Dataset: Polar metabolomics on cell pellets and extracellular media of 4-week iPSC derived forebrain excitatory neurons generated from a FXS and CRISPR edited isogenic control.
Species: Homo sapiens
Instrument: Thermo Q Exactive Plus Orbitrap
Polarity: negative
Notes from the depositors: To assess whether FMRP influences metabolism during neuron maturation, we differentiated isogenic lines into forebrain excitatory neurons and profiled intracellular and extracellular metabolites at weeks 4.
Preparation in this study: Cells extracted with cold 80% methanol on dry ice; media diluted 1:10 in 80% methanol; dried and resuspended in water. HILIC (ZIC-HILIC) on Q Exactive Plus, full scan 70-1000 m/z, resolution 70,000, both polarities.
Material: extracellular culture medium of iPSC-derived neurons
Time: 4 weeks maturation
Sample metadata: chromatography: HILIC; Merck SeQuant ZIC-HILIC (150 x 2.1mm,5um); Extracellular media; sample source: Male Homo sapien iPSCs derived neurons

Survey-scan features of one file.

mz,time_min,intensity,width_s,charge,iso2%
185.111,10.48,6.7e4,20,-,-
321.131,10.48,7.7e4,16,-,-
135.038,10.50,8.0e4,12,-,-
174.041,10.50,7.3e4,10,-,-
136.014,10.50,7.3e4,9,-,-
215.068,10.50,7.1e4,6,-,-
180.041,10.50,6.9e4,7,-,-
151.070,10.50,5.5e4,6,-,-
168.077,10.50,5.2e4,28,-,-
126.904,10.52,5.5e4,23,-,-
276.973,10.55,2.1e5,12,1,-
119.043,10.57,7.5e4,7,-,-
93.000,10.57,6.0e4,7,-,-
174.016,10.57,5.3e4,7,-,-
326.188,10.57,5.2e4,58,-,-
131.060,10.57,5.2e4,10,-,-
374.951,10.58,6.7e4,10,-,-
210.972,10.60,1.1e5,10,-,-
298.955,10.60,1.1e5,12,-,-
256.991,10.60,9.4e4,13,-,-
175.024,10.60,7.9e4,13,-,-
366.927,10.60,5.3e4,9,-,-
288.950,10.62,2.9e5,9,-,-
265.148,10.62,1.3e5,58,1,-
194.905,10.62,7.9e4,49,-,-
140.071,10.62,7.9e4,38,-,-
198.954,10.62,6.4e4,46,-,-
287.954,10.62,6.4e4,9,-,-
311.169,10.64,2.6e5,61,1,3
297.153,10.64,9.8e4,61,1,-
410.946,10.65,1.1e5,5,-,-
270.926,10.67,1.4e5,3,-,-
216.918,10.67,9.3e4,9,-,-
209.030,10.67,7.9e4,12,-,-
336.869,10.67,5.8e4,6,-,-
236.981,10.67,5.5e4,4,-,-
330.892,10.67,5.5e4,3,-,-
313.004,10.67,1.1e5,16,-,-
374.941,10.67,9.6e4,12,-,-
348.903,10.67,8.3e4,3,-,-
224.906,10.67,5.9e4,7,-,-
510.990,10.67,5.8e4,4,-,-
228.089,10.69,3.9e5,10,-,-
191.057,10.69,3.5e5,23,-,-
196.062,10.69,3.4e5,22,-,-
117.020,10.69,3.3e5,7,-,-
158.035,10.69,3.2e5,20,-,-
225.089,10.69,2.8e5,12,-,-
169.051,10.69,2.7e5,25,-,-
155.035,10.69,2.6e5,22,-,-
203.057,10.69,2.2e5,23,-,-
241.084,10.69,2.1e5,7,-,-
229.084,10.69,2.1e5,4,-,-
240.089,10.69,2.0e5,4,-,-
215.093,10.69,2.0e5,13,-,-
185.046,10.69,2.0e5,20,-,-
190.062,10.69,1.9e5,22,-,-
232.084,10.69,1.8e5,10,-,-
182.047,10.69,1.7e5,26,-,-
146.046,10.69,1.6e5,9,-,-
269.116,10.69,1.6e5,3,-,-
144.019,10.69,1.5e5,9,-,-
212.057,10.69,1.5e5,13,-,-
267.100,10.69,1.5e5,4,-,-
230.068,10.69,1.4e5,10,-,-
201.089,10.69,1.4e5,20,-,-
253.084,10.69,1.4e5,12,-,-
223.074,10.69,1.4e5,10,-,-
244.084,10.69,1.3e5,12,-,-
119.035,10.69,1.3e5,17,-,-
252.100,10.69,1.3e5,7,-,-
246.100,10.69,1.2e5,7,-,-
94.040,10.69,1.2e5,26,-,-
106.048,10.69,1.2e5,22,-,-
257.116,10.69,1.2e5,4,-,-
234.100,10.69,1.1e5,4,-,-
258.100,10.69,1.1e5,13,-,-
231.100,10.69,1.1e5,4,-,-
149.082,10.69,1.1e5,20,-,-
229.073,10.69,1.1e5,4,-,-
164.065,10.69,1.1e5,26,-,-
217.084,10.69,1.0e5,16,-,-
222.078,10.69,1.0e5,7,-,-
178.073,10.69,1.0e5,28,-,-
181.051,10.69,1.0e5,6,-,-
238.073,10.69,1.0e5,6,-,-
227.068,10.69,9.8e4,7,-,-
249.089,10.69,9.7e4,6,-,-
253.121,10.69,9.4e4,4,-,-
127.014,10.69,9.0e4,9,-,-
294.111,10.69,8.9e4,8,-,-
256.084,10.69,8.9e4,12,-,-
281.116,10.69,8.8e4,9,-,-
239.069,10.69,8.8e4,4,-,-
266.116,10.69,8.8e4,10,-,-
221.068,10.69,8.6e4,3,-,-
278.116,10.69,8.6e4,6,-,-
180.041,10.69,8.5e4,9,-,-
260.115,10.69,8.5e4,9,-,-
242.068,10.69,8.3e4,4,-,-
268.096,10.69,8.2e4,10,-,-
252.089,10.69,8.1e4,6,-,-
257.079,10.69,7.9e4,12,-,-
238.085,10.69,7.8e4,16,-,-
280.096,10.69,7.8e4,12,-,-
276.101,10.69,7.8e4,9,-,-
269.080,10.69,7.5e4,4,-,-
260.873,10.69,7.3e4,6,-,-
199.098,10.69,7.3e4,29,-,-
259.095,10.69,7.2e4,13,-,-
109.076,10.69,7.1e4,38,-,-
243.089,10.69,7.0e4,4,-,-
194.057,10.69,6.9e4,23,-,-
167.045,10.69,6.9e4,15,-,-
235.074,10.69,6.8e4,9,-,-
241.121,10.69,6.7e4,9,-,-
224.058,10.69,6.7e4,4,-,-
240.100,10.69,6.4e4,9,-,-
299.127,10.69,6.3e4,6,-,-
247.095,10.69,6.2e4,4,-,-
297.111,10.69,6.2e4,4,-,-
233.068,10.69,6.2e4,4,-,-
265.085,10.69,6.1e4,20,-,-
284.127,10.69,6.1e4,9,-,-
245.079,10.69,6.0e4,4,-,-
271.131,10.69,5.8e4,6,-,-
324.122,10.69,5.6e4,4,-,-
284.090,10.69,5.6e4,4,-,-
263.105,10.69,5.5e4,4,-,-
228.053,10.69,5.4e4,4,-,-
229.109,10.69,5.4e4,4,-,-
270.100,10.69,5.3e4,7,-,-
244.120,10.69,5.2e4,4,-,-
312.122,10.70,6.0e4,6,-,-
158.046,10.72,3.8e5,20,-,-
188.057,10.72,3.5e5,22,-,-
203.093,10.72,2.9e5,22,-,-
159.030,10.72,2.8e5,20,-,-
176.046,10.72,2.4e5,20,-,-
172.051,10.72,2.1e5,23,-,-
237.089,10.72,2.1e5,7,-,-
199.073,10.72,2.0e5,22,-,-
213.078,10.72,1.9e5,23,-,-
170.046,10.72,1.7e5,20,-,-
218.068,10.72,1.6e5,33,-,-
186.067,10.72,1.2e5,20,-,-
158.054,10.72,1.2e5,26,-,-
188.082,10.72,1.1e5,22,-,-
186.042,10.72,1.1e5,6,-,-
215.057,10.72,1.0e5,22,-,-
163.050,10.72,1.0e5,35,-,-
254.105,10.72,9.7e4,7,-,-
131.043,10.72,9.6e4,23,-,-
195.067,10.72,9.4e4,22,-,-
123.066,10.72,9.4e4,12,-,-
270.111,10.72,8.7e4,6,-,-
149.071,10.72,8.6e4,28,-,-
226.109,10.72,8.3e4,4,-,-
206.068,10.72,8.2e4,13,-,-
194.935,10.72,7.5e4,10,-,-
129.045,10.72,6.7e4,7,-,-
233.104,10.72,5.5e4,4,-,-
134.915,10.72,5.4e4,7,-,-
232.883,10.74,1.5e5,12,-,-
218.104,10.74,1.4e5,22,-,-
176.932,10.74,1.4e5,20,-,-
121.059,10.74,1.1e5,14,-,-
352.833,10.74,9.3e4,10,-,-
208.062,10.74,8.3e4,19,-,-
338.855,10.74,7.9e4,12,-,-
472.783,10.74,6.8e4,10,-,-
152.917,10.74,5.9e4,16,-,-
456.809,10.75,2.6e5,10,-,-
147.030,10.76,3.2e5,22,-,-
199.062,10.76,2.9e5,22,-,-
211.073,10.76,2.7e5,23,-,-
243.100,10.76,2.6e5,3,-,-
143.035,10.76,2.5e5,19,-,-
176.916,10.76,2.3e5,10,-,-
230.105,10.76,2.2e5,7,-,-
195.926,10.76,2.0e5,9,-,-
226.073,10.76,2.0e5,7,-,-
239.105,10.76,1.8e5,12,1,4
224.094,10.76,1.7e5,7,-,-
242.105,10.76,1.7e5,8,-,-
187.073,10.76,1.6e5,13,-,-
434.814,10.76,1.6e5,10,1,-
108.032,10.76,1.5e5,12,-,-
76.003,10.76,1.5e5,33,-,-
330.842,10.76,1.4e5,7,-,-
251.105,10.76,1.3e5,7,-,-
188.046,10.76,1.3e5,12,-,-
314.877,10.76,1.2e5,7,-,-
141.030,10.76,1.2e5,26,-,-
119.043,10.76,1.1e5,22,-,-
231.089,10.76,1.1e5,10,-,-
220.084,10.76,1.0e5,7,-,-
182.056,10.76,1.0e5,23,-,-
296.127,10.76,9.8e4,3,-,-
227.105,10.76,9.6e4,9,-,-
